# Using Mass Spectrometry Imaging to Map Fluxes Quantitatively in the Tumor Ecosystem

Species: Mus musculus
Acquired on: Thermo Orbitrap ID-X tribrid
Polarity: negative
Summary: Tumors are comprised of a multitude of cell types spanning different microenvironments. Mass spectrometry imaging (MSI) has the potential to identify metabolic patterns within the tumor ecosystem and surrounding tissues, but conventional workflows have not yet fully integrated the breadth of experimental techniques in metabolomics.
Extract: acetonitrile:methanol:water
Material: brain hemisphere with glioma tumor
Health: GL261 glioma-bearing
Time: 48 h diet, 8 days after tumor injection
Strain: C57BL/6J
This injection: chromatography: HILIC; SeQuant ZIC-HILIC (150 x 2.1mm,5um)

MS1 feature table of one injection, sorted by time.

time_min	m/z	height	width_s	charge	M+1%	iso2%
1.64	775.552	1.8e3	13	-	-	-
1.64	160.044	1.6e3	13	-	-	-
1.68	524.280	1.2e4	13	1	26	-
1.68	790.543	1.1e4	23	-	-	-
1.68	311.169	8.6e3	29	-	-	-
1.68	766.542	8.6e3	34	1	43	-
1.68	154.947	7.9e3	13	-	-	-
1.68	198.954	7.2e3	23	-	-	-
1.68	172.958	6.6e3	26	-	-	-
1.68	791.595	6.6e3	19	1	42	20
1.68	866.559	6.4e3	17	-	-	-
1.68	123.902	4.7e3	8	-	-	-
1.68	276.932	4.7e3	26	-	-	-
1.68	258.921	3.6e3	28	-	-	-
1.68	297.153	3.5e3	38	-	-	-
1.68	514.286	3.0e3	15	1	38	-
1.68	619.289	2.9e3	17	-	-	-
1.68	775.550	2.8e3	41	-	-	-
1.68	568.268	2.8e3	22	-	-	-
1.68	115.040	2.2e3	15	-	-	-
1.68	179.056	1.8e3	23	-	-	-
1.68	190.053	1.8e3	15	-	-	-
1.68	138.987	1.7e3	21	-	-	-
1.68	110.025	1.7e3	35	-	-	-
1.68	789.581	1.7e3	19	-	-	-
1.71	151.040	1.6e4	21	1	9	-
1.71	114.934	1.4e4	17	-	-	-
1.71	584.357	1.2e4	17	1	29	-
1.71	118.927	8.4e3	15	-	-	-
1.71	599.322	8.0e3	15	1	32	8
1.71	134.047	7.9e3	11	-	-	-
1.71	288.779	4.4e3	13	-	-	-
1.71	270.813	4.3e3	20	-	-	-
1.71	464.315	4.2e3	13	-	-	-
1.71	93.009	3.4e3	9	-	-	-
1.71	870.591	3.1e3	11	1	88	-
1.71	248.080	2.4e3	33	-	-	-
1.71	80.917	1.8e3	15	-	-	-
1.71	97.041	1.8e3	11	-	-	-
1.74	834.533	1.8e4	17	1	41	-
